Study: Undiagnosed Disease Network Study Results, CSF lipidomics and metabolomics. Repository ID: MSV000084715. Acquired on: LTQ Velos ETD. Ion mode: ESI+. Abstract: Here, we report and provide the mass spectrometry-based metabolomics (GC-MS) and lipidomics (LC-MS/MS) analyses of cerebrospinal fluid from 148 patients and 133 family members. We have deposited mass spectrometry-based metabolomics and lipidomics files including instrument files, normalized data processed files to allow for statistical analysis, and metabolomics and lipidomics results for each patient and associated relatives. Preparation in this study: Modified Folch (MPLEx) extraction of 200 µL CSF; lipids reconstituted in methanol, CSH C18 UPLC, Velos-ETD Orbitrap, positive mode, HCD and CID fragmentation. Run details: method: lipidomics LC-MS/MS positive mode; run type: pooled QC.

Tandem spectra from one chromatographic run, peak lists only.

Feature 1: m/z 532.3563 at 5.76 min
[431.2120,23]
[487.2627,100]
[487.9750,2]

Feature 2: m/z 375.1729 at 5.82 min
[263.0479,46]
[319.1107,100]
[375.1740,60]

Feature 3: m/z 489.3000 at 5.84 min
[145.0420,3]
[169.0910,3]
[263.0417,4]
[266.0788,3]
[319.0957,4]
[320.1142,16]
[321.1167,13]
[375.1706,15]
[376.1769,55]
[377.1797,100]
[394.2403,4]
[431.2197,4]
[432.2378,5]
[433.2432,20]
[456.4473,3]

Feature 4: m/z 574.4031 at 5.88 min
[444.3633,17]
[466.3584,16]
[467.1530,21]
[486.3625,17]
[487.4751,57]
[488.3943,28]
[501.5023,17]
[508.1291,30]
[511.6509,23]
[524.3566,16]
[525.1201,21]
[539.3997,19]
[555.5997,21]
[556.4920,93]
[557.4543,94]
[559.5353,35]
[566.2760,27]
[574.4017,100]

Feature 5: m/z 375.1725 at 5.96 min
[263.0478,46]
[319.1106,100]
[375.1738,59]

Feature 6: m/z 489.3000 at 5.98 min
[95.9344,5]
[129.0040,6]
[190.7840,5]
[319.1064,6]
[320.1138,15]
[321.1154,13]
[347.9144,6]
[349.9305,6]
[365.3361,5]
[375.1747,11]
[376.1768,54]
[377.1794,100]
[420.2070,6]
[421.4699,5]
[433.2425,14]
[445.2368,6]
[478.8451,6]

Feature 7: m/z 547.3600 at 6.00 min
[199.1842,5]
[221.1450,20]
[229.0953,5]
[274.1727,5]
[432.3714,17]
[455.2268,7]
[476.5522,6]
[481.1729,28]
[485.3690,5]
[487.3810,100]
[488.4461,30]
[503.3281,6]
[511.2703,6]
[529.3587,46]
[530.4131,56]
[531.9976,8]
[538.4537,15]
[541.2772,36]

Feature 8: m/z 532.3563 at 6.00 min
[319.1104,4]
[375.1735,100]
[431.2359,86]
[487.2992,29]

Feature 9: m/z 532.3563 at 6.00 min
[431.2355,21]
[487.2934,100]
[515.2958,5]

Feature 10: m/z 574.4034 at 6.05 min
[90.0629,4]
[102.0675,19]
[103.0386,5]
[124.0812,11]
[131.0713,6]
[133.0863,100]
[134.0902,10]
[146.0942,6]
[155.0991,6]
[177.1127,38]
[221.1385,5]
[236.9481,3]
[272.7198,4]
[293.2376,3]
[377.8281,3]
[432.2272,4]
[441.5095,3]
[499.9375,3]

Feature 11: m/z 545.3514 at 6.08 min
[153.1524,7]
[181.1929,7]
[341.4209,6]
[365.3442,5]
[397.8443,8]
[413.2010,8]
[417.4540,6]
[450.0511,5]
[457.1115,5]
[464.9407,7]
[478.5827,56]
[485.2867,14]
[489.1897,100]
[501.1862,8]
[503.2736,8]
[527.4024,28]
[528.3412,13]
[539.1320,16]

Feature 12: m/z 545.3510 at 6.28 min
[221.1325,6]
[356.8619,9]
[371.4143,13]
[385.6868,6]
[400.9152,10]
[415.2873,14]
[415.9683,5]
[426.2871,8]
[437.3033,6]
[459.6790,4]
[478.4974,8]
[485.2505,5]
[487.5543,89]
[491.9081,100]
[518.6868,6]
[527.3500,9]
[536.6502,25]
[540.7254,55]

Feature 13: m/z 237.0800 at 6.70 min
[104.1230,20]
[109.0638,3]
[123.1277,5]
[125.1554,3]
[135.1779,3]
[138.1196,3]
[152.1825,4]
[153.1269,7]
[170.0929,3]
[175.1907,3]
[179.1881,13]
[181.1190,5]
[191.1603,9]
[195.1520,13]
[201.1501,6]
[209.2097,14]
[219.1719,100]
[220.1207,6]

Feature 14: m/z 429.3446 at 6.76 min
[341.0846,4]
[369.2235,3]
[371.2936,100]
[373.1904,3]
[401.4119,5]
[411.2845,6]
[412.3660,2]
[423.8166,12]

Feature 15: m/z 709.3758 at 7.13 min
[129.9203,31]
[133.9185,24]
[184.0742,100]
[232.0744,32]
[257.3029,28]
[260.8412,31]
[350.9776,30]
[354.4087,24]
[357.1575,28]
[366.1876,51]
[446.9061,25]
[589.8025,23]
[624.9105,24]
[649.3824,47]

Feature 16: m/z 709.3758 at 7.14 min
[408.8554,14]
[481.2090,49]
[493.3988,15]
[579.4556,11]
[609.5716,11]
[633.4932,14]
[648.3571,21]
[649.4670,90]
[650.4185,16]
[651.4296,30]
[652.5725,16]
[653.4268,27]
[665.4400,17]
[666.4879,55]
[673.4992,20]
[677.5573,20]
[691.3784,100]
[692.5701,69]

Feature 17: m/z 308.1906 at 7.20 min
[102.1081,4]
[129.0724,13]
[144.1725,2]
[171.1544,14]
[218.1598,19]
[267.1720,100]
[267.7955,2]
[272.2289,3]
[285.1633,16]
[290.1854,12]
[291.1460,3]
[308.1945,16]

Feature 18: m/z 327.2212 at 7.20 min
[115.0869,5]
[267.1640,100]
[268.1676,20]
[285.1747,45]
[286.1783,10]

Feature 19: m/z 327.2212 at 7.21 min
[267.1527,100]
[268.1208,12]
[285.1393,11]
[286.1022,2]
[309.2176,5]

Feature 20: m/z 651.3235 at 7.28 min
[203.1082,3]
[219.1505,39]
[577.4112,2]
[591.4112,4]
[593.3939,10]
[595.2782,100]
[607.4167,3]
[632.9551,2]
[633.5857,6]

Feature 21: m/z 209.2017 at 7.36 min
[100.1301,11]
[109.1322,3]
[124.1367,3]
[125.0946,3]
[127.1303,3]
[135.0544,7]
[139.0526,25]
[149.1132,36]
[151.1254,10]
[152.1591,9]
[153.1913,9]
[163.0876,8]
[166.1868,6]
[167.0526,29]
[177.2296,3]
[182.1378,38]
[191.0756,100]
[192.0908,8]

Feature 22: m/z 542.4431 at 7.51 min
[103.0392,3]
[215.1287,91]
[283.2643,100]
[542.4432,57]

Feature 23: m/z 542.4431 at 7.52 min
[215.1187,63]
[260.3224,4]
[283.2736,100]
[328.3285,3]
[341.7943,2]
[421.8311,5]
[525.3555,5]
[534.0400,26]

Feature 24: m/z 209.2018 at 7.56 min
[83.1199,2]
[109.1470,3]
[113.1231,5]
[121.0425,4]
[123.1068,4]
[125.1602,2]
[133.1379,4]
[135.1648,4]
[149.0463,31]
[151.1301,12]
[152.1773,15]
[153.1204,12]
[163.1532,10]
[167.1415,28]
[190.1816,3]
[191.1314,100]
[192.1809,21]

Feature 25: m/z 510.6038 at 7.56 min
[133.0845,5]
[134.0907,5]
[150.0857,3]
[162.1112,9]
[163.1174,49]
[164.1236,32]
[184.0738,2]
[190.0841,2]
[191.0903,43]
[191.1119,2]
[192.0964,100]
[192.1174,2]
[193.1024,36]
[209.1232,3]
[210.1293,76]
[211.1343,3]

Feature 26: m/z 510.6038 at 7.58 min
[162.0946,4]
[163.0918,12]
[164.1654,3]
[184.0677,3]
[191.0576,16]
[192.0600,36]
[193.0930,14]
[209.1042,5]
[210.0663,100]
[211.0882,7]
[450.1983,3]
[454.1045,3]
[490.5733,3]
[492.5604,64]
[493.3074,12]

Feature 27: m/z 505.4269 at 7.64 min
[135.9077,17]
[146.1111,28]
[159.0825,19]
[188.0708,47]
[189.0782,26]
[205.1494,100]
[369.3071,20]
[371.1648,15]
[375.1735,16]
[376.1767,54]
[385.1799,21]
[400.9882,38]
[411.2114,47]
[415.3477,56]
[432.2396,22]
[445.2692,45]
[446.2768,16]
[462.3828,22]

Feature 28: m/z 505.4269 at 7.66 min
[411.1811,3]
[445.2661,6]
[447.3448,100]
[459.4384,2]
[461.2108,2]
[462.4028,3]
[469.3208,2]
[487.2924,16]
[488.2719,23]

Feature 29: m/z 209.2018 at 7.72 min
[100.1192,10]
[113.1452,3]
[123.1323,3]
[124.1579,4]
[135.1094,4]
[137.0829,4]
[139.1820,17]
[149.0354,30]
[151.1236,11]
[152.1231,14]
[163.1836,6]
[167.1973,29]
[173.1887,4]
[177.1973,4]
[181.1580,5]
[182.1748,29]
[191.1045,100]
[192.1257,26]

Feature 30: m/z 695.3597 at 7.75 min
[296.1248,3]
[415.3586,3]
[443.1125,2]
[456.0676,2]
[637.3626,4]
[638.3746,8]
[639.2044,2]
[651.1446,4]
[652.4730,14]
[655.2763,2]
[657.2628,7]
[658.8376,9]
[659.8868,3]
[676.0795,5]
[677.7785,5]
[686.6857,100]
[687.3127,12]

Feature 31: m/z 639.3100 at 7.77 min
[337.0252,3]
[338.0287,3]
[339.0296,2]
[393.0877,5]
[394.0912,8]
[395.0930,6]
[470.1206,2]
[471.1255,3]
[525.1828,2]
[526.1851,16]
[527.1878,29]
[582.2483,28]
[583.2507,100]
[639.3146,15]

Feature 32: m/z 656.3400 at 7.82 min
[599.2617,3]
[600.3629,10]
[638.3531,3]
[639.3172,100]

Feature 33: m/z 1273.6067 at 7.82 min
[137.1311,3]
[180.0157,3]
[310.9147,3]
[393.0876,10]
[415.1980,3]
[446.3396,4]
[469.0886,4]
[525.1794,34]
[553.3088,3]
[581.2451,100]
[613.2171,3]
[637.3068,25]
[908.2664,3]
[970.5047,3]
[1045.4498,3]
[1252.6479,3]

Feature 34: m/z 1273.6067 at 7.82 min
[469.1214,2]
[525.1650,12]
[581.2318,37]
[637.3065,100]
[637.9293,3]

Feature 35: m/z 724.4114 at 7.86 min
[273.2719,28]
[379.1738,23]
[397.1561,38]
[425.4371,51]
[435.1804,23]
[449.1927,60]
[481.2510,25]
[493.3533,21]
[521.3413,20]
[562.1838,34]
[634.8668,67]
[637.3482,100]
[638.2623,86]
[660.2997,44]
[692.4370,26]
[693.4051,46]
[706.7508,69]
[707.5502,90]

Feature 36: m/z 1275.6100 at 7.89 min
[525.1855,9]
[526.2073,12]
[527.1577,4]
[581.2628,29]
[582.2500,34]
[583.2377,16]
[637.3240,53]
[638.3280,100]
[639.3423,56]

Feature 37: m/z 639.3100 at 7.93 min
[337.0254,3]
[338.0281,3]
[339.0294,2]
[393.0875,5]
[394.0911,8]
[395.0927,7]
[470.1221,2]
[471.1242,2]
[525.1779,2]
[526.1846,15]
[527.1875,28]
[582.2480,24]
[583.2505,100]
[639.3141,15]

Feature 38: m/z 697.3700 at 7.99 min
[637.3423,100]
[638.3391,14]
[639.5164,3]
[659.3743,13]
[660.4564,5]
[678.5508,2]
[679.6716,4]
[689.0375,4]

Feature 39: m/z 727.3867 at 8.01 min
[313.1202,5]
[360.9643,2]
[369.1839,30]
[430.0453,2]
[469.0860,2]
[557.2084,21]
[581.2253,2]
[613.2706,79]
[614.2726,7]
[669.3347,100]
[670.3387,16]
[727.3869,5]

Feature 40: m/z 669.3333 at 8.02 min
[181.0271,18]
[189.0322,3]
[227.0482,3]
[245.0953,8]
[283.1109,12]
[313.1218,31]
[314.1254,3]
[339.1740,3]
[353.1899,3]
[369.1848,100]
[370.1877,11]
[383.2004,4]
[501.1469,4]
[557.2094,53]
[558.2126,9]
[613.2725,91]
[614.2770,17]
[669.3360,41]

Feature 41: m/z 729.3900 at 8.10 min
[133.0552,5]
[133.0609,6]
[254.8474,6]
[255.1456,6]
[328.9648,6]
[369.1850,23]
[370.1870,37]
[371.1874,7]
[392.7370,6]
[557.2008,13]
[558.2148,11]
[613.2755,24]
[614.2750,96]
[615.2769,34]
[669.3332,22]
[670.3365,100]
[671.3408,55]
[691.1912,5]

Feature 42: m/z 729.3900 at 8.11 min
[669.3499,16]
[670.3262,100]
[671.2981,19]

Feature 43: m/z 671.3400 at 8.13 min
[181.0267,23]
[182.0303,5]
[245.0946,7]
[283.1102,11]
[284.1138,7]
[313.1211,26]
[314.1245,22]
[315.1262,7]
[369.1841,66]
[370.1872,90]
[371.1897,31]
[557.2090,14]
[558.2120,56]
[559.2146,31]
[613.2701,12]
[614.2747,100]
[615.2770,69]
[671.3401,40]

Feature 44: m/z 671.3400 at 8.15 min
[369.2507,4]
[370.2609,5]
[558.2615,5]
[559.2634,3]
[613.6651,20]
[614.4355,100]
[615.2764,45]

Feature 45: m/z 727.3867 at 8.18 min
[198.8699,4]
[215.1268,5]
[239.9188,4]
[302.8064,4]
[339.3818,5]
[369.1834,30]
[392.6826,5]
[460.9599,5]
[499.7634,5]
[557.2031,19]
[569.3745,5]
[613.2698,70]
[615.7649,5]
[656.9700,6]
[669.3336,100]

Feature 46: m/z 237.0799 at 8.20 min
[95.1107,3]
[104.1170,12]
[109.0351,5]
[121.1137,3]
[123.0891,6]
[135.1583,9]
[137.0972,3]
[139.1542,3]
[163.1419,7]
[173.2210,3]
[177.2077,9]
[179.0703,10]
[191.2209,5]
[201.1471,3]
[209.1938,3]
[218.2620,3]
[219.1954,100]
[220.1916,5]

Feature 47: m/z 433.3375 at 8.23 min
[133.0846,3]
[134.0908,4]
[136.1065,4]
[162.1113,19]
[163.0957,4]
[163.1175,63]
[164.1016,4]
[190.1064,4]
[191.1126,9]
[192.0966,4]
[204.1000,6]
[205.1061,100]
[206.1121,95]
[223.1390,64]
[372.3109,6]
[373.3169,23]
[414.3220,3]
[415.3302,4]

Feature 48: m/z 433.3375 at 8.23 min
[163.1742,2]
[205.1404,15]
[206.1501,12]
[223.1636,100]
[372.3528,5]
[373.3523,15]
[400.3881,23]
[401.3308,65]
[414.3834,10]
[415.3735,15]

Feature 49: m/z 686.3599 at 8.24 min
[468.3035,10]
[469.1789,2]
[569.5250,3]
[612.3529,3]
[626.5085,3]
[668.5063,14]
[669.3967,100]

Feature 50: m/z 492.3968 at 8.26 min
[131.1222,3]
[283.2921,3]
[419.1964,3]
[429.0909,4]
[432.2791,3]
[433.1929,18]
[440.1191,3]
[443.9448,3]
[447.8139,5]
[449.3480,4]
[456.4756,3]
[457.3306,9]
[464.1319,3]
[473.3540,5]
[474.4319,19]
[475.3828,12]
[483.2198,6]
[492.4018,100]

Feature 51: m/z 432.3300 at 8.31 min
[166.1061,3]
[204.1178,8]
[205.1268,18]
[222.1263,100]
[371.3987,3]
[372.3104,16]
[399.3928,13]
[400.2994,67]
[413.3597,5]
[414.3407,18]

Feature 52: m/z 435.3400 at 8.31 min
[162.1113,9]
[163.1173,45]
[164.1003,4]
[164.1213,37]
[165.1261,10]
[191.1117,6]
[192.1164,4]
[205.1056,47]
[206.1107,100]
[207.1154,84]
[208.1188,25]
[223.1388,14]
[224.1430,31]
[225.1467,18]
[374.3196,9]
[375.3232,18]
[416.3282,5]
[417.3401,6]

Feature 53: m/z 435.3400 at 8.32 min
[163.1165,2]
[205.1381,8]
[206.1305,20]
[207.1323,16]
[208.1063,6]
[223.1590,43]
[224.1631,100]
[225.1594,67]
[373.3929,5]
[374.3579,14]
[375.3449,19]
[401.4507,12]
[402.4105,56]
[403.3800,93]
[415.4154,8]
[416.3745,30]
[417.3808,27]

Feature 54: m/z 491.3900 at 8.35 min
[361.2129,7]
[403.2696,15]
[429.2188,7]
[430.1971,7]
[431.1901,46]
[432.2853,17]
[433.3433,34]
[435.3078,8]
[445.3641,11]
[455.3567,21]
[456.2535,9]
[459.3848,10]
[472.1074,13]
[473.2490,100]
[474.2890,21]
[475.1239,8]
[482.7830,31]
[483.4020,14]

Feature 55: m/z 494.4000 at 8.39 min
[267.1091,35]
[281.1299,19]
[309.2723,18]
[404.7849,35]
[406.2617,15]
[409.1838,14]
[433.3761,16]
[434.2252,34]
[435.2354,88]
[436.2884,34]
[437.1325,23]
[451.3004,18]
[457.8481,20]
[459.2986,22]
[475.3510,19]
[476.3168,100]
[477.2578,78]
[488.7067,29]

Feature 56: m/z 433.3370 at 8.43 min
[133.1087,14]
[136.1064,2]
[162.1110,10]
[163.0946,3]
[163.1172,40]
[164.1005,3]
[164.1213,22]
[191.1115,5]
[192.1153,3]
[204.0991,3]
[205.1057,58]
[206.1111,100]
[207.1158,43]
[223.1386,27]
[224.1431,33]
[373.3154,8]
[374.3202,18]
[416.3339,3]

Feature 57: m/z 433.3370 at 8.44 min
[133.0737,12]
[163.1803,2]
[164.0861,3]
[166.1357,2]
[167.0871,2]
[205.1360,15]
[206.0871,24]
[207.0962,8]
[223.1369,75]
[224.1281,100]
[373.2494,11]
[374.3272,20]
[401.3058,40]
[402.3230,89]
[402.9686,2]
[415.4439,39]

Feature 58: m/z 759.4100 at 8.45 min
[241.0629,4]
[245.0943,8]
[283.2641,12]
[284.2681,8]
[301.1562,3]
[371.1991,5]
[401.2103,100]
[701.3599,48]
[759.4152,2]

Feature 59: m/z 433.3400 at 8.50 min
[133.0541,54]
[166.0593,5]
[167.1420,2]
[205.1179,7]
[206.0547,7]
[223.1166,53]
[372.4101,4]
[373.2764,10]
[377.1599,2]
[400.2799,12]
[401.3146,32]
[414.4627,18]
[415.5061,100]
[416.1406,7]

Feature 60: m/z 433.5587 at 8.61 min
[114.0667,5]
[133.0836,100]
[133.1063,2]

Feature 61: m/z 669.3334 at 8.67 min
[181.0270,21]
[189.0322,3]
[227.0482,3]
[245.0952,8]
[283.1109,13]
[313.1217,33]
[314.1254,4]
[339.1740,3]
[353.1897,3]
[369.1846,100]
[370.1877,14]
[383.2004,3]
[501.1470,4]
[557.2090,53]
[558.2126,11]
[613.2722,88]
[614.2764,21]
[669.3355,40]

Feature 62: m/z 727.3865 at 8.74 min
[443.1295,7]
[471.3721,10]
[481.5321,20]
[544.2713,7]
[573.4941,8]
[581.6022,7]
[597.3110,12]
[639.8206,23]
[666.3038,20]
[667.4492,14]
[668.3967,17]
[669.3721,100]
[671.5385,11]
[674.5955,9]
[683.1209,8]
[685.3154,6]
[691.3069,6]
[709.4371,22]

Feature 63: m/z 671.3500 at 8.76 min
[181.0267,27]
[197.0582,47]
[283.2642,17]
[313.1212,26]
[314.1247,25]
[363.1734,89]
[369.1842,71]
[370.1873,100]
[371.1901,40]
[419.2364,50]
[475.2990,15]
[557.2083,15]
[558.2122,58]
[559.2148,44]
[575.3514,47]
[614.2749,99]
[615.2774,94]
[671.3405,52]

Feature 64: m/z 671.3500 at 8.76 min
[283.2797,3]
[369.2248,4]
[370.2213,5]
[475.2924,2]
[558.2443,5]
[559.2491,3]
[575.3700,11]
[593.3937,22]
[613.4393,13]
[614.3575,100]
[615.2498,48]
[621.3329,6]
[639.3483,13]
[653.4365,12]
[654.4786,4]

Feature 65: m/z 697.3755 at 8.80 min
[441.1783,3]
[442.3806,4]
[461.3915,3]
[491.3842,4]
[569.4689,7]
[609.2911,5]
[623.5353,4]
[637.1473,9]
[638.6989,3]
[639.3547,100]
[640.4517,5]
[641.2966,14]
[654.1534,3]
[655.4757,9]
[665.5199,5]
[666.8879,7]
[679.2627,16]
[680.4357,15]

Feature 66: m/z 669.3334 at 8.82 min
[181.0267,19]
[189.0318,3]
[227.0479,4]
[245.0947,8]
[283.1103,13]
[313.1212,32]
[339.1733,3]
[353.1891,3]
[369.1841,100]
[383.1998,4]
[501.1462,4]
[557.2081,57]
[613.2712,90]
[669.3345,39]

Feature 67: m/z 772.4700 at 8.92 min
[515.5526,28]
[622.2026,24]
[644.2616,22]
[687.3384,77]
[688.3289,32]
[699.0444,21]
[709.3814,31]
[712.4306,34]
[713.5154,28]
[714.4807,60]
[715.4702,25]
[719.3713,19]
[736.3609,25]
[737.4487,22]
[742.7646,30]
[754.2849,62]
[755.4970,100]
[763.8877,21]

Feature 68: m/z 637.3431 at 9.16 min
[165.0318,14]
[229.1000,2]
[239.0845,2]
[241.0636,7]
[297.1264,12]
[353.1892,97]
[393.0884,3]
[525.1616,3]
[525.2232,24]
[581.2849,94]
[637.3452,100]

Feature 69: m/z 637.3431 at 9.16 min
[353.2188,10]
[525.2487,5]
[581.3345,100]

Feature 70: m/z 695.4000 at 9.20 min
[353.1891,4]
[581.2805,13]
[637.3444,100]
[695.3966,54]

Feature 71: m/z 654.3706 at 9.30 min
[309.2803,2]
[399.1518,2]
[569.1760,5]
[594.1765,6]
[596.0402,5]
[596.9635,3]
[598.4173,5]
[599.2515,2]
[611.3717,2]
[613.2109,2]
[622.4998,2]
[636.7754,12]
[637.4298,100]
[638.0897,3]

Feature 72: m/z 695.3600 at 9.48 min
[184.0472,56]
[185.1732,14]
[349.2710,14]
[399.3365,17]
[439.1963,17]
[477.2459,17]
[509.3971,13]
[609.4531,18]
[610.2334,18]
[613.6862,17]
[632.7794,17]
[635.4207,100]
[636.2944,14]
[637.3207,83]
[639.4110,25]
[651.1594,19]
[677.4637,87]
[686.6964,15]

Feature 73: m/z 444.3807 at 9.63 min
[145.0483,4]
[207.0620,2]
[256.0617,3]
[257.2121,2]
[285.3154,6]
[342.2919,100]
[359.1504,4]
[366.4021,2]
[384.1028,4]
[385.0704,3]
[409.3525,6]
[426.2610,15]
[427.2551,30]

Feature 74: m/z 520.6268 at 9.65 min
[108.0533,2]
[133.0862,4]
[143.0822,17]
[145.0723,42]
[162.0993,3]
[186.1069,2]
[234.0170,2]
[303.7258,2]
[309.2800,100]
[381.9613,2]
[498.2253,2]
[517.8158,2]
